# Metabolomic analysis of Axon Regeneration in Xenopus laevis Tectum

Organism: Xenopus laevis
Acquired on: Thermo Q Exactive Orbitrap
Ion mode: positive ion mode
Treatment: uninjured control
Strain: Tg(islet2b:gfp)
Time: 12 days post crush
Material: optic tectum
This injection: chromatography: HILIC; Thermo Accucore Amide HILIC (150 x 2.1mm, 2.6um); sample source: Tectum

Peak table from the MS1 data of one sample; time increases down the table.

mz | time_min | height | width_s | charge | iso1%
368.4240 | 2.02 | 1.7e5 | 4 | - | -
188.1641 | 2.02 | 1.7e5 | 3 | - | -
509.2862 | 2.02 | 1.7e5 | 3 | - | -
537.3381 | 2.02 | 1.6e5 | 4 | 1 | 41
144.9818 | 2.02 | 1.6e5 | 5 | - | -
656.3922 | 2.02 | 1.6e5 | 4 | 1 | 40
449.2859 | 2.02 | 1.6e5 | 3 | - | -
543.2471 | 2.02 | 1.6e5 | 3 | - | -
527.2731 | 2.02 | 1.6e5 | 4 | 1 | 35
127.1229 | 2.02 | 1.6e5 | 4 | - | -
372.2581 | 2.02 | 1.5e5 | 4 | - | -
483.2470 | 2.02 | 1.5e5 | 4 | - | -
585.2867 | 2.02 | 1.5e5 | 4 | - | -
121.9743 | 2.02 | 1.5e5 | 3 | - | -
371.0911 | 2.02 | 1.5e5 | 4 | - | -
472.3619 | 2.02 | 1.5e5 | 3 | 1 | 28
150.1274 | 2.02 | 1.4e5 | 3 | - | -
139.0499 | 2.02 | 1.4e5 | 4 | - | -
174.1485 | 2.02 | 1.4e5 | 3 | - | -
430.2423 | 2.02 | 1.4e5 | 5 | 1 | 31
101.1076 | 2.02 | 1.3e5 | 4 | - | -
168.0652 | 2.02 | 1.3e5 | 5 | - | -
173.1070 | 2.02 | 1.3e5 | 5 | - | -
374.3405 | 2.02 | 1.3e5 | 4 | - | -
462.3483 | 2.02 | 1.3e5 | 4 | - | -
719.3512 | 2.02 | 1.3e5 | 3 | 1 | 42
129.1385 | 2.02 | 1.3e5 | 4 | - | -
581.3645 | 2.02 | 1.3e5 | 4 | 1 | 32
434.2656 | 2.02 | 1.3e5 | 4 | 1 | 20
202.1796 | 2.02 | 1.3e5 | 4 | - | -
400.3045 | 2.02 | 1.2e5 | 4 | - | -
541.2605 | 2.02 | 1.2e5 | 4 | - | -
91.0544 | 2.02 | 1.2e5 | 4 | - | -
387.0860 | 2.02 | 1.2e5 | 4 | - | -
525.2866 | 2.02 | 1.2e5 | 4 | - | -
268.2110 | 2.02 | 1.2e5 | 5 | - | -
482.4035 | 2.02 | 1.2e5 | 4 | - | -
172.9794 | 2.02 | 1.2e5 | 7 | - | -
438.3776 | 2.02 | 1.2e5 | 4 | - | -
709.4903 | 2.02 | 1.2e5 | 6 | - | -
81.9883 | 2.02 | 1.2e5 | 4 | - | -
158.1536 | 2.02 | 1.1e5 | 4 | - | -
233.0779 | 2.02 | 1.1e5 | 3 | - | -
414.3353 | 2.02 | 1.1e5 | 5 | - | -
571.2990 | 2.02 | 1.1e5 | 4 | 1 | 40
356.3148 | 2.02 | 1.1e5 | 3 | - | -
219.0946 | 2.02 | 1.1e5 | 3 | - | -
416.2841 | 2.02 | 1.1e5 | 4 | - | -
296.2424 | 2.02 | 1.1e5 | 4 | - | -
215.1248 | 2.02 | 1.1e5 | 3 | - | -
193.1808 | 2.02 | 1.1e5 | 5 | - | -
516.3881 | 2.02 | 1.1e5 | 4 | - | -
468.3879 | 2.02 | 1.1e5 | 4 | 1 | 22
498.3985 | 2.02 | 1.1e5 | 4 | - | -
331.2080 | 2.02 | 1.1e5 | 4 | - | -
428.3359 | 2.02 | 1.1e5 | 4 | - | -
148.0965 | 2.02 | 1.1e5 | 4 | - | -
625.3902 | 2.02 | 1.0e5 | 4 | - | -
280.1901 | 2.02 | 1.0e5 | 4 | - | -
312.3616 | 2.02 | 1.0e5 | 4 | - | -
270.3147 | 2.02 | 1.0e5 | 4 | - | -
137.0585 | 2.02 | 1.0e5 | 4 | - | -
394.3516 | 2.02 | 1.0e5 | 4 | - | -
506.3232 | 2.02 | 1.0e5 | 4 | - | -
228.2316 | 2.02 | 1.0e5 | 4 | - | -
330.3145 | 2.02 | 1.0e5 | 4 | - | -
313.1975 | 2.02 | 9.9e4 | 4 | - | -
302.2835 | 2.02 | 9.8e4 | 3 | - | -
729.4167 | 2.02 | 9.7e4 | 3 | - | -
462.2406 | 2.02 | 9.5e4 | 4 | - | -
196.1076 | 2.02 | 9.5e4 | 4 | - | -
615.3252 | 2.02 | 9.5e4 | 4 | - | -
424.3618 | 2.02 | 9.4e4 | 4 | - | -
283.1743 | 2.02 | 9.3e4 | 4 | - | -
190.0858 | 2.02 | 9.1e4 | 3 | - | -
429.3713 | 2.02 | 9.0e4 | 4 | - | -
252.1435 | 2.02 | 8.9e4 | 4 | - | -
449.3471 | 2.02 | 8.9e4 | 4 | - | -
440.4085 | 2.02 | 8.8e4 | 5 | - | -
94.0654 | 2.02 | 8.7e4 | 4 | - | -
155.1175 | 2.02 | 8.6e4 | 4 | - | -
763.3774 | 2.02 | 8.6e4 | 4 | - | -
272.2940 | 2.02 | 8.5e4 | 3 | - | -
609.3864 | 2.02 | 8.5e4 | 10 | - | -
787.4774 | 2.02 | 8.5e4 | 4 | - | -
614.4819 | 2.02 | 8.4e4 | 4 | - | -
140.0679 | 2.02 | 8.4e4 | 5 | - | -
71.0820 | 2.02 | 8.4e4 | 4 | - | -
173.0780 | 2.02 | 8.2e4 | 5 | - | -
462.2967 | 2.02 | 8.0e4 | 5 | - | -
528.4091 | 2.02 | 8.0e4 | 4 | - | -
465.2600 | 2.02 | 7.9e4 | 3 | - | -
122.0964 | 2.02 | 7.9e4 | 3 | - | -
629.3128 | 2.02 | 7.9e4 | 4 | - | -
277.0772 | 2.02 | 7.8e4 | 3 | - | -
156.0417 | 2.02 | 7.8e4 | 3 | - | -
90.0917 | 2.02 | 7.8e4 | 5 | - | -
454.3723 | 2.02 | 7.5e4 | 4 | - | -
108.0809 | 2.02 | 7.5e4 | 3 | - | -
136.1118 | 2.02 | 7.4e4 | 3 | - | -
416.2266 | 2.02 | 7.4e4 | 5 | - | -
744.4436 | 2.02 | 7.4e4 | 4 | - | -
230.2472 | 2.02 | 7.3e4 | 4 | - | -
499.2208 | 2.02 | 7.3e4 | 4 | - | -
569.3438 | 2.02 | 7.3e4 | 4 | - | -
405.2598 | 2.02 | 7.3e4 | 3 | - | -
410.3465 | 2.02 | 7.2e4 | 5 | - | -
550.3493 | 2.02 | 7.1e4 | 4 | - | -
659.3508 | 2.02 | 7.1e4 | 4 | 1 | 24
669.4162 | 2.02 | 7.1e4 | 4 | - | -
484.3829 | 2.02 | 7.0e4 | 4 | - | -
495.0890 | 2.02 | 6.8e4 | 5 | - | -
130.1225 | 2.02 | 6.8e4 | 6 | - | -
106.0653 | 2.02 | 6.7e4 | 6 | - | -
172.1691 | 2.02 | 6.7e4 | 5 | - | -
399.2495 | 2.02 | 6.6e4 | 4 | - | -
206.1018 | 2.02 | 6.6e4 | 10 | - | -
212.2004 | 2.02 | 6.6e4 | 6 | - | -
358.2576 | 2.02 | 6.6e4 | 4 | - | -
82.0530 | 2.02 | 6.4e4 | 4 | - | -
97.0399 | 2.02 | 6.4e4 | 7 | - | -
460.3097 | 2.07 | 6.5e4 | 6 | - | -
146.0184 | 2.12 | 7.0e4 | 4 | - | -
177.0878 | 2.28 | 9.9e5 | 5 | - | -
87.0920 | 2.28 | 6.5e5 | 5 | - | -
380.3358 | 2.28 | 7.3e4 | 7 | - | -
673.3387 | 2.28 | 7.3e4 | 4 | - | -
324.1501 | 2.30 | 1.2e6 | 4 | 1 | 26
352.1813 | 2.30 | 1.2e6 | 4 | 1 | 20
118.0862 | 2.30 | 1.1e6 | 4 | - | -
256.1747 | 2.30 | 1.1e6 | 4 | 1 | 8
81.0452 | 2.30 | 1.1e6 | 4 | - | -
263.0881 | 2.30 | 1.1e6 | 4 | - | -
282.3147 | 2.30 | 1.1e6 | 4 | 1 | 21
217.1041 | 2.30 | 1.0e6 | 4 | - | -
338.2428 | 2.30 | 1.0e6 | 4 | - | -
305.1561 | 2.30 | 9.6e5 | 4 | - | -
123.0790 | 2.30 | 9.5e5 | 4 | - | -
180.0585 | 2.30 | 9.1e5 | 4 | - | -
69.0453 | 2.30 | 9.0e5 | 4 | - | -
103.0949 | 2.30 | 9.0e5 | 3 | - | -
102.1279 | 2.30 | 9.0e5 | 4 | - | -
326.3771 | 2.30 | 9.0e5 | 4 | - | -
261.1301 | 2.30 | 8.6e5 | 4 | - | -
228.2680 | 2.30 | 8.6e5 | 4 | - | -
139.1226 | 2.30 | 8.2e5 | 4 | - | -
198.0972 | 2.30 | 7.7e5 | 4 | - | -
132.1017 | 2.30 | 7.7e5 | 4 | - | -
342.3356 | 2.30 | 7.5e5 | 4 | - | -
212.1487 | 2.30 | 7.3e5 | 4 | - | -
116.1070 | 2.30 | 7.0e5 | 4 | - | -
141.1382 | 2.30 | 6.9e5 | 4 | - | -
273.1664 | 2.30 | 6.6e5 | 4 | - | -
137.0585 | 2.30 | 6.6e5 | 4 | - | -
488.3566 | 2.30 | 6.6e5 | 4 | - | -
566.3435 | 2.30 | 6.5e5 | 4 | 1 | 33
130.1589 | 2.30 | 6.2e5 | 4 | - | -
240.1798 | 2.30 | 6.1e5 | 4 | 1 | 11
133.0758 | 2.30 | 5.9e5 | 4 | - | -
195.1222 | 2.30 | 5.8e5 | 4 | - | -
111.0918 | 2.30 | 5.5e5 | 4 | - | -
119.1179 | 2.30 | 5.4e5 | 4 | - | -
365.1561 | 2.30 | 5.3e5 | 4 | - | -
349.1821 | 2.30 | 5.1e5 | 4 | - | -
314.3043 | 2.30 | 5.1e5 | 4 | - | -
321.1300 | 2.30 | 4.9e5 | 4 | - | -
318.2782 | 2.30 | 4.9e5 | 4 | - | -
147.1205 | 2.30 | 4.7e5 | 4 | - | -
208.1174 | 2.30 | 4.7e5 | 4 | - | -
409.1821 | 2.30 | 4.2e5 | 4 | - | -
97.0763 | 2.30 | 4.0e5 | 4 | - | -
300.2888 | 2.30 | 4.0e5 | 4 | - | -
90.9770 | 2.30 | 4.0e5 | 3 | - | -
348.3250 | 2.30 | 3.9e5 | 4 | - | -
277.1132 | 2.30 | 3.9e5 | 4 | - | -
251.1846 | 2.30 | 3.8e5 | 4 | - | -
271.2736 | 2.30 | 3.7e5 | 4 | - | -
285.2892 | 2.30 | 3.6e5 | 4 | - | -
101.1076 | 2.30 | 3.6e5 | 3 | - | -
312.2886 | 2.30 | 3.6e5 | 4 | - | -
91.0544 | 2.30 | 3.5e5 | 4 | - | -
239.1481 | 2.30 | 3.5e5 | 4 | - | -
597.3381 | 2.30 | 3.4e5 | 4 | - | -
270.2784 | 2.30 | 3.4e5 | 4 | - | -
340.3200 | 2.30 | 3.3e5 | 4 | - | -
258.2783 | 2.30 | 3.3e5 | 4 | - | -
153.1382 | 2.30 | 3.3e5 | 4 | - | -
347.3127 | 2.30 | 3.2e5 | 4 | - | -
114.1277 | 2.30 | 3.2e5 | 4 | - | -
553.3119 | 2.30 | 3.1e5 | 4 | - | -
587.2729 | 2.30 | 3.0e5 | 4 | - | -
123.0552 | 2.30 | 3.0e5 | 4 | - | -
195.1487 | 2.30 | 3.0e5 | 4 | - | -
453.2082 | 2.30 | 3.0e5 | 4 | - | -
82.0530 | 2.30 | 2.9e5 | 4 | - | -
119.0853 | 2.30 | 2.9e5 | 4 | - | -
631.2991 | 2.30 | 2.8e5 | 4 | - | -
641.3641 | 2.30 | 2.7e5 | 4 | - | -
296.2938 | 2.30 | 2.7e5 | 4 | - | -
493.3119 | 2.30 | 2.7e5 | 4 | - | -
127.1228 | 2.30 | 2.6e5 | 4 | - | -
533.3860 | 2.30 | 2.6e5 | 4 | - | -
497.2342 | 2.30 | 2.6e5 | 4 | - | -
129.1384 | 2.30 | 2.5e5 | 4 | - | -
421.3159 | 2.30 | 2.4e5 | 4 | - | -
320.2937 | 2.30 | 2.4e5 | 4 | 1 | 26
222.1694 | 2.30 | 2.4e5 | 4 | - | -
460.2676 | 2.30 | 2.2e5 | 4 | - | -
543.2469 | 2.30 | 2.2e5 | 4 | - | -
356.3147 | 2.30 | 2.0e5 | 4 | - | -
97.0399 | 2.30 | 1.8e5 | 4 | - | -
168.0651 | 2.30 | 1.7e5 | 4 | - | -
271.1153 | 2.30 | 1.7e5 | 4 | - | -
483.1639 | 2.30 | 1.6e5 | 4 | - | -
434.2654 | 2.30 | 1.6e5 | 4 | - | -
90.0917 | 2.30 | 1.5e5 | 4 | - | -
524.3145 | 2.30 | 1.4e5 | 4 | - | -
516.3881 | 2.30 | 1.3e5 | 4 | - | -
438.3774 | 2.30 | 1.3e5 | 4 | - | -
134.0961 | 2.30 | 1.2e5 | 5 | - | -
146.9800 | 2.30 | 1.0e5 | 4 | - | -
763.3778 | 2.30 | 9.7e4 | 4 | - | -
375.1953 | 2.30 | 8.7e4 | 5 | - | -
462.2406 | 2.30 | 8.1e4 | 4 | - | -
114.0662 | 2.30 | 8.0e4 | 4 | - | -
613.3697 | 2.30 | 7.5e4 | 12 | - | -
394.3516 | 2.30 | 7.2e4 | 3 | - | -
286.3095 | 2.30 | 6.9e4 | 3 | - | -
169.0967 | 2.30 | 6.9e4 | 5 | - | -
788.4695 | 2.30 | 6.8e4 | 5 | - | -
432.2367 | 2.30 | 6.4e4 | 3 | - | -
277.1040 | 2.37 | 1.3e6 | 9 | - | -
271.2734 | 2.37 | 1.3e6 | 4 | - | -
296.2938 | 2.37 | 1.3e6 | 4 | - | -
111.0917 | 2.37 | 1.3e6 | 4 | - | -
196.2054 | 2.37 | 1.2e6 | 6 | - | -
242.2834 | 2.37 | 1.2e6 | 6 | 1 | 20
239.1481 | 2.37 | 1.2e6 | 3 | - | -
132.0029 | 2.37 | 1.2e6 | 6 | - | -
166.0719 | 2.37 | 1.2e6 | 6 | - | -
299.3047 | 2.37 | 1.2e6 | 6 | - | -
160.1327 | 2.37 | 1.1e6 | 6 | - | -
153.1382 | 2.37 | 1.1e6 | 3 | - | -
285.3271 | 2.37 | 1.1e6 | 6 | - | -
340.3925 | 2.37 | 1.1e6 | 4 | - | -
195.1221 | 2.37 | 1.1e6 | 5 | - | -
437.2343 | 2.37 | 1.1e6 | 6 | - | -
312.3614 | 2.37 | 1.1e6 | 6 | - | -
91.0544 | 2.37 | 1.1e6 | 6 | - | -
363.2498 | 2.37 | 1.0e6 | 5 | - | -
251.1844 | 2.37 | 1.0e6 | 3 | - | -
359.2212 | 2.37 | 1.0e6 | 5 | - | -
581.3642 | 2.37 | 9.8e5 | 4 | - | -
268.2109 | 2.37 | 9.7e5 | 3 | - | -
313.1974 | 2.37 | 9.7e5 | 5 | - | -
195.1487 | 2.37 | 9.6e5 | 4 | - | -
696.4350 | 2.37 | 9.4e5 | 6 | 1 | 9
133.0758 | 2.37 | 9.4e5 | 5 | - | -
421.3157 | 2.37 | 9.2e5 | 5 | - | -
483.2467 | 2.37 | 9.0e5 | 5 | - | -
608.3832 | 2.37 | 9.0e5 | 6 | 1 | 51
97.0762 | 2.37 | 8.9e5 | 4 | - | -
354.4082 | 2.37 | 8.8e5 | 4 | - | -
742.4477 | 2.37 | 8.6e5 | 6 | - | -
537.3378 | 2.37 | 8.6e5 | 5 | - | -
119.0852 | 2.37 | 8.5e5 | 4 | - | -
144.9818 | 2.37 | 8.4e5 | 5 | - | -
465.2598 | 2.37 | 8.4e5 | 6 | - | -
356.3146 | 2.37 | 8.3e5 | 4 | - | -
752.5131 | 2.37 | 8.3e5 | 7 | - | -
541.2600 | 2.37 | 8.2e5 | 7 | - | -
127.1228 | 2.37 | 8.2e5 | 4 | - | -
150.1274 | 2.37 | 8.2e5 | 5 | - | -
148.1327 | 2.37 | 8.1e5 | 5 | - | -
719.3514 | 2.37 | 8.1e5 | 5 | - | -
527.2729 | 2.37 | 8.0e5 | 7 | - | -
174.1484 | 2.37 | 8.0e5 | 7 | - | -
330.3141 | 2.37 | 7.9e5 | 7 | - | -
182.1898 | 2.37 | 7.8e5 | 6 | - | -
786.4738 | 2.37 | 7.6e5 | 4 | 1 | 57
71.0820 | 2.37 | 7.5e5 | 6 | - | -
414.3351 | 2.37 | 7.5e5 | 6 | - | -
387.0859 | 2.37 | 7.5e5 | 5 | - | -
129.1383 | 2.37 | 7.4e5 | 4 | - | -
180.0874 | 2.37 | 7.4e5 | 5 | - | -
472.3615 | 2.37 | 7.4e5 | 4 | - | -
449.2856 | 2.37 | 7.4e5 | 7 | - | -
371.0908 | 2.37 | 7.3e5 | 5 | - | -
506.3226 | 2.37 | 7.0e5 | 7 | - | -
342.2627 | 2.37 | 7.0e5 | 5 | - | -
615.3245 | 2.37 | 6.9e5 | 7 | - | -
585.2864 | 2.37 | 6.8e5 | 4 | - | -
481.2602 | 2.37 | 6.7e5 | 7 | - | -
482.4033 | 2.37 | 6.6e5 | 6 | - | -
763.3768 | 2.37 | 6.5e5 | 6 | - | -
272.2937 | 2.37 | 6.5e5 | 6 | - | -
101.1075 | 2.37 | 6.5e5 | 5 | - | -
372.2579 | 2.37 | 6.5e5 | 7 | - | -
729.4158 | 2.37 | 6.5e5 | 7 | - | -
188.1640 | 2.37 | 6.4e5 | 6 | - | -
296.2421 | 2.37 | 6.4e5 | 4 | - | -
82.0529 | 2.37 | 6.2e5 | 5 | - | -
114.1277 | 2.37 | 6.1e5 | 6 | - | -
460.2677 | 2.37 | 6.0e5 | 4 | - | -
228.2315 | 2.37 | 6.0e5 | 5 | - | -
244.1899 | 2.37 | 6.0e5 | 5 | - | -
400.3046 | 2.37 | 6.0e5 | 5 | - | -
625.3898 | 2.37 | 5.9e5 | 6 | - | -
390.3352 | 2.37 | 5.6e5 | 8 | - | -
796.5383 | 2.37 | 5.6e5 | 4 | 1 | 61
205.1905 | 2.37 | 5.6e5 | 5 | - | -
338.1484 | 2.37 | 5.3e5 | 5 | - | -
434.2652 | 2.37 | 5.3e5 | 5 | - | -
740.4605 | 2.37 | 5.3e5 | 5 | - | -
159.1124 | 2.37 | 5.2e5 | 6 | - | -
477.3418 | 2.37 | 5.2e5 | 7 | - | -
499.2203 | 2.37 | 5.2e5 | 7 | - | -
193.1808 | 2.37 | 5.2e5 | 6 | - | -
250.2004 | 2.37 | 5.1e5 | 3 | - | -
525.2861 | 2.37 | 5.0e5 | 6 | - | -
155.1174 | 2.37 | 5.0e5 | 6 | - | -
202.1795 | 2.37 | 5.0e5 | 7 | - | -
158.1535 | 2.37 | 4.9e5 | 6 | - | -
242.2470 | 2.37 | 4.8e5 | 7 | - | -
512.4139 | 2.37 | 4.8e5 | 7 | - | -
215.1247 | 2.37 | 4.8e5 | 5 | - | -
358.2574 | 2.37 | 4.8e5 | 7 | - | -
283.1742 | 2.37 | 4.7e5 | 6 | - | -
526.4295 | 2.37 | 4.7e5 | 8 | - | -
280.1898 | 2.37 | 4.7e5 | 7 | - | -
669.4157 | 2.37 | 4.7e5 | 7 | - | -
280.2990 | 2.37 | 4.7e5 | 8 | - | -
428.3354 | 2.37 | 4.6e5 | 7 | - | -
252.1433 | 2.37 | 4.6e5 | 7 | - | -
686.3928 | 2.37 | 4.5e5 | 7 | - | -
571.2984 | 2.37 | 4.5e5 | 7 | - | -
545.2436 | 2.37 | 4.5e5 | 6 | - | -
331.2079 | 2.37 | 4.5e5 | 7 | - | -
376.3560 | 2.37 | 4.5e5 | 6 | - | -
516.3875 | 2.37 | 4.5e5 | 6 | - | -
614.4815 | 2.37 | 4.4e5 | 8 | - | -
328.3198 | 2.37 | 4.3e5 | 9 | - | -
629.3120 | 2.37 | 4.2e5 | 8 | - | -
342.1006 | 2.37 | 4.1e5 | 6 | - | -
334.2859 | 2.37 | 4.1e5 | 7 | - | -
193.1330 | 2.37 | 4.1e5 | 7 | - | -
91.0536 | 2.37 | 4.1e5 | 6 | - | -
173.0780 | 2.37 | 4.0e5 | 5 | - | -
424.3618 | 2.37 | 4.0e5 | 7 | - | -
254.2835 | 2.37 | 4.0e5 | 5 | - | -
438.3775 | 2.37 | 4.0e5 | 6 | - | -
569.3121 | 2.37 | 4.0e5 | 5 | - | -
600.4657 | 2.37 | 3.9e5 | 8 | - | -
301.0742 | 2.37 | 3.9e5 | 4 | - | -
462.2963 | 2.37 | 3.8e5 | 6 | - | -
156.0417 | 2.37 | 3.8e5 | 5 | - | -
405.2598 | 2.37 | 3.8e5 | 7 | - | -
550.2637 | 2.37 | 3.8e5 | 6 | - | -
140.0678 | 2.37 | 3.8e5 | 5 | - | -
148.0964 | 2.37 | 3.7e5 | 6 | - | -
336.2732 | 2.37 | 3.7e5 | 5 | - | -
122.0963 | 2.37 | 3.7e5 | 8 | - | -
169.1694 | 2.37 | 3.6e5 | 8 | - | -
454.3721 | 2.37 | 3.6e5 | 6 | - | -
556.4399 | 2.37 | 3.6e5 | 6 | - | -
186.1847 | 2.37 | 3.5e5 | 6 | - | -
200.2367 | 2.37 | 3.5e5 | 7 | - | -
570.4556 | 2.37 | 3.3e5 | 7 | - | -
416.2841 | 2.37 | 3.3e5 | 8 | - | -
230.2471 | 2.37 | 3.2e5 | 7 | - | -
255.1560 | 2.37 | 3.1e5 | 4 | - | -
117.1022 | 2.37 | 3.0e5 | 7 | - | -
374.2612 | 2.37 | 3.0e5 | 7 | - | -
206.1016 | 2.37 | 3.0e5 | 6 | - | -
653.4127 | 2.37 | 3.0e5 | 8 | - | -
439.2207 | 2.37 | 3.0e5 | 7 | - | -
276.2678 | 2.37 | 2.9e5 | 7 | - | -
172.9793 | 2.37 | 2.9e5 | 6 | - | -
144.1379 | 2.37 | 2.9e5 | 4 | - | -
87.7069 | 2.37 | 2.8e5 | 6 | - | -
536.3632 | 2.37 | 2.8e5 | 9 | - | -
139.0498 | 2.37 | 2.8e5 | 6 | - | -
155.1538 | 2.37 | 2.7e5 | 5 | - | -
460.2523 | 2.37 | 2.7e5 | 18 | - | -
222.1693 | 2.37 | 2.7e5 | 6 | - | -
394.3220 | 2.37 | 2.7e5 | 7 | - | -
460.3095 | 2.37 | 2.7e5 | 6 | - | -
498.3980 | 2.37 | 2.7e5 | 7 | - | -
172.1327 | 2.37 | 2.6e5 | 6 | - | -
158.0433 | 2.37 | 2.6e5 | 4 | - | -
425.2857 | 2.37 | 2.5e5 | 6 | - | -
410.3461 | 2.37 | 2.5e5 | 7 | - | -
560.4139 | 2.37 | 2.5e5 | 6 | - | -
123.0551 | 2.37 | 2.4e5 | 5 | - | -
483.1638 | 2.38 | 4.4e5 | 5 | - | -
220.0897 | 2.38 | 3.9e5 | 7 | - | -
430.2422 | 2.38 | 3.4e5 | 8 | - | -
87.7030 | 2.40 | 2.7e5 | 5 | - | -
87.7026 | 2.40 | 2.5e5 | 5 | - | -
87.7045 | 2.40 | 2.4e5 | 6 | - | -
